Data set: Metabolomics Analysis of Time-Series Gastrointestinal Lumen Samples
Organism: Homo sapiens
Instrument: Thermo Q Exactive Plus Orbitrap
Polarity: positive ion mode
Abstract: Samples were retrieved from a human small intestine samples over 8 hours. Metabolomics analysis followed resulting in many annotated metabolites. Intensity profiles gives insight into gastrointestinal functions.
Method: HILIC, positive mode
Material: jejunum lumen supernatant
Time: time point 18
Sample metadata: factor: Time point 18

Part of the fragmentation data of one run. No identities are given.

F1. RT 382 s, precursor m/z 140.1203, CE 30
strong (>30%): 97.0842
medium (5-30%): 95.0685 113.0793 140.1167

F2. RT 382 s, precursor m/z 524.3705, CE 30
strong (>30%): 59.0607

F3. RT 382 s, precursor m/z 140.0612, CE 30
strong (>30%): 97.0842
medium (5-30%): 95.0685 113.0791

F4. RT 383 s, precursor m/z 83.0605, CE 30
strong (>30%): 83.0605
weak (<5%): 56.0498

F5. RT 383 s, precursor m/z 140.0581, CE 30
strong (>30%): 97.0842 113.0792
medium (5-30%): 95.0685 140.0572

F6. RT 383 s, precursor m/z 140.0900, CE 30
strong (>30%): 140.0901
medium (5-30%): 97.0842
weak (<5%): 95.0683 113.0791

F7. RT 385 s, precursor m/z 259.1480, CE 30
strong (>30%): 53.3976 93.4657 95.8353 114.1807

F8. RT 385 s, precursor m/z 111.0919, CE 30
strong (>30%): 111.0919
medium (5-30%): 70.0653

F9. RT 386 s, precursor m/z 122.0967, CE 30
strong (>30%): 122.0967
weak (<5%): 79.0544

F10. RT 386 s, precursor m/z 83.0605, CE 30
strong (>30%): 83.0605
weak (<5%): 56.0499

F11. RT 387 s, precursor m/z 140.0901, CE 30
strong (>30%): 140.0901
medium (5-30%): 97.0842
weak (<5%): 113.0792

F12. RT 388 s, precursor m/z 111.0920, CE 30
strong (>30%): 111.0919
medium (5-30%): 70.0654

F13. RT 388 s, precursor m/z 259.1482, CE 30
strong (>30%): 56.9297 74.0882 90.0000 107.1212

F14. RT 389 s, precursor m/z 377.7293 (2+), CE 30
strong (>30%): 70.0653
medium (5-30%): 169.1338 197.1289 246.6636 263.1401 296.1974 360.1931 393.2505 395.2666 492.3204
weak (<5%): 72.0811 367.2701 396.2697 464.3230 493.3248

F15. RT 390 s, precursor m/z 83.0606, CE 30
strong (>30%): 83.0606
weak (<5%): 56.0500

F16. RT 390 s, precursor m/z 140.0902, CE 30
strong (>30%): 140.0901
medium (5-30%): 97.0842
weak (<5%): 113.0793

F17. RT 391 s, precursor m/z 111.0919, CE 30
strong (>30%): 111.0920
medium (5-30%): 70.0653

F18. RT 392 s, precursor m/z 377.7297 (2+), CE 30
strong (>30%): 70.0653
medium (5-30%): 197.0554 197.1292 246.6638 263.1399 296.1977 395.2674 492.3190
weak (<5%): 72.0808 134.2275 169.1349 184.1382 262.4210 360.1926 369.9382 393.2506 636.0572

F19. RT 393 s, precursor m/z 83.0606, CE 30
strong (>30%): 83.0606
weak (<5%): 56.0499

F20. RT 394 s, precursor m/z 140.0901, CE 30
strong (>30%): 140.0901
medium (5-30%): 97.0842
weak (<5%): 113.0789

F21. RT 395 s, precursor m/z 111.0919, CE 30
strong (>30%): 111.0919
medium (5-30%): 70.0653

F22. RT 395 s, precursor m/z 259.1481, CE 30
strong (>30%): 50.7256 55.5622 56.5195 72.2056 143.8060 159.0030

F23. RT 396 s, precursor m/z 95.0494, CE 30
strong (>30%): 95.0493
medium (5-30%): 67.0543

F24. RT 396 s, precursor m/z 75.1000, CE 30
strong (>30%): 75.0999
weak (<5%): 68.3287 71.1112 73.4675

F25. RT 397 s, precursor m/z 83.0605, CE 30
strong (>30%): 83.0605
weak (<5%): 56.0498

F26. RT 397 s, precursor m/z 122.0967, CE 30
strong (>30%): 122.0967
weak (<5%): 79.0543

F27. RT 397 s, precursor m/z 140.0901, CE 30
strong (>30%): 140.0901
medium (5-30%): 97.0840
weak (<5%): 93.1044 113.0800 116.9723

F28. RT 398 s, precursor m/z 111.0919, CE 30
strong (>30%): 111.0919
medium (5-30%): 70.0653

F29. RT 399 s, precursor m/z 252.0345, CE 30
strong (>30%): 252.0344
medium (5-30%): 83.0217 207.0117
weak (<5%): 99.8800 235.0070

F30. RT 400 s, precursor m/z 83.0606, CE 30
strong (>30%): 83.0606
weak (<5%): 56.0499

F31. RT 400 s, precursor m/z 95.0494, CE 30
strong (>30%): 95.0496
medium (5-30%): 67.0547

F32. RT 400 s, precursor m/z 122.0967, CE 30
strong (>30%): 122.0967
weak (<5%): 79.0545

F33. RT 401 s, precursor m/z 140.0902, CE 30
strong (>30%): 140.0903
medium (5-30%): 97.0841
weak (<5%): 62.9163 112.0955 116.9721

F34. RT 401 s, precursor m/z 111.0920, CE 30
strong (>30%): 111.0920
medium (5-30%): 70.0654

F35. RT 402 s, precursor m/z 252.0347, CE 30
strong (>30%): 252.0343
medium (5-30%): 83.0218 198.1655 207.0123 235.0074
weak (<5%): 59.0408

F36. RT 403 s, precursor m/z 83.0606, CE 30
strong (>30%): 83.0606
weak (<5%): 56.0500

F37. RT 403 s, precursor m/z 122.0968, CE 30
strong (>30%): 122.0967
weak (<5%): 79.0545

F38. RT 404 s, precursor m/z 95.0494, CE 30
strong (>30%): 95.0494
medium (5-30%): 67.0543

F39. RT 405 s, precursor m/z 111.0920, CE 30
strong (>30%): 111.0920
medium (5-30%): 70.0654

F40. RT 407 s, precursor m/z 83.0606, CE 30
strong (>30%): 83.0606
weak (<5%): 56.0499

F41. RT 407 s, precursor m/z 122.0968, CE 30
strong (>30%): 122.0967
weak (<5%): 79.0543

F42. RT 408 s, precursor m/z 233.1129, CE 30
strong (>30%): 86.0964 87.0999 142.9963 160.0236 216.0859
medium (5-30%): 72.0808

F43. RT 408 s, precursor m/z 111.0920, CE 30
strong (>30%): 111.0919
medium (5-30%): 70.0653

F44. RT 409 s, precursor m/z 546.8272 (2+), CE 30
strong (>30%): 86.0965 101.0713 116.0708 197.1292 736.4446
medium (5-30%): 84.0448 120.0813 169.1342 200.6767 226.1202 227.1039 242.1512 296.1977 342.1838 395.2668 455.2698 583.3235 977.5793

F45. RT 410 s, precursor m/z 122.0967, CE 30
strong (>30%): 122.0968
weak (<5%): 79.0545

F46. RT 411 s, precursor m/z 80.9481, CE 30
strong (>30%): 80.9482
medium (5-30%): 56.4106 62.5800 64.3515 65.6166 66.6005

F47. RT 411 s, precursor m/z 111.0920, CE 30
strong (>30%): 111.0920
medium (5-30%): 70.0654

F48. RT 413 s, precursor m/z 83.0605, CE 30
strong (>30%): 83.0606
weak (<5%): 56.0499

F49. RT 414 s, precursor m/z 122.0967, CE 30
strong (>30%): 122.0967
weak (<5%): 94.0651

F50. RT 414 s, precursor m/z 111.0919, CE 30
strong (>30%): 111.0920
medium (5-30%): 70.0654

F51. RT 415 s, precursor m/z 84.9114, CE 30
strong (>30%): 84.9114
weak (<5%): 59.0122

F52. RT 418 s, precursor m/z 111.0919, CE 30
strong (>30%): 111.0919
medium (5-30%): 70.0653

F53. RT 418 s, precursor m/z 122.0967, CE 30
strong (>30%): 122.0967
weak (<5%): 94.0649

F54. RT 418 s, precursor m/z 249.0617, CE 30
strong (>30%): 249.0618
weak (<5%): 63.9367 93.0702 117.9875

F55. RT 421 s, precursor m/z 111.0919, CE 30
strong (>30%): 111.0919
medium (5-30%): 70.0653

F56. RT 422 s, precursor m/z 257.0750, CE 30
strong (>30%): 257.0752
weak (<5%): 125.0710 167.0434

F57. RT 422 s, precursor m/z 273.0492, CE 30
strong (>30%): 273.0494
medium (5-30%): 262.0570
weak (<5%): 81.9475 111.9728

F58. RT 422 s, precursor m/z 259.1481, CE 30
strong (>30%): 199.1573
medium (5-30%): 66.8591 68.6715 72.2118 78.8657 87.5373 88.6087 171.8108 215.4624

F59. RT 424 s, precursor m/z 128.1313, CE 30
strong (>30%): 128.1314
medium (5-30%): 109.0915
weak (<5%): 99.1076 108.0856

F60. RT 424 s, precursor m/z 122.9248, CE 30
strong (>30%): 60.6707 105.2830 119.5947

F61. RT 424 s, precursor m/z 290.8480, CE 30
strong (>30%): 122.9247
medium (5-30%): 206.8862

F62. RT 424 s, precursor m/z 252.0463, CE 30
strong (>30%): 51.9773 70.8919 170.0833 233.0600

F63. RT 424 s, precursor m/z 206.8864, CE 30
strong (>30%): 122.9248

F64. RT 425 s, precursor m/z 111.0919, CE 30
strong (>30%): 111.0919
medium (5-30%): 70.0653

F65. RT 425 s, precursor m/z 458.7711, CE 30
strong (>30%): 122.9248 206.8866
medium (5-30%): 290.8474

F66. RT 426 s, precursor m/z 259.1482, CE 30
strong (>30%): 56.6220 60.5379 63.4153 102.1191 119.9762 152.8253 177.4145

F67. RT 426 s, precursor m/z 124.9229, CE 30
strong (>30%): 58.7762 71.1841 82.6476 83.5873 99.7064

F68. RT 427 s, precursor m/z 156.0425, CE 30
strong (>30%): 113.1076 156.0425
medium (5-30%): 74.0965 130.0633
weak (<5%): 68.9101

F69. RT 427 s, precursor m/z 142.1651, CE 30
strong (>30%): 86.0967 96.0527 142.1651
medium (5-30%): 69.0976 106.0493

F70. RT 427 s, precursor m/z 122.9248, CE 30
strong (>30%): 71.8012 77.1095

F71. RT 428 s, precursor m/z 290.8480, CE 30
strong (>30%): 122.9248
medium (5-30%): 206.8866

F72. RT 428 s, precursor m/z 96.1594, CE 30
strong (>30%): 79.0542 81.0573
medium (5-30%): 81.9834 82.9598

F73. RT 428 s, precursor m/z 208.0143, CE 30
strong (>30%): 208.0145
medium (5-30%): 100.9505 149.0602

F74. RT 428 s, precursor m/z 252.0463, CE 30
strong (>30%): 96.3816 96.3891 118.2110 118.6202 163.6832
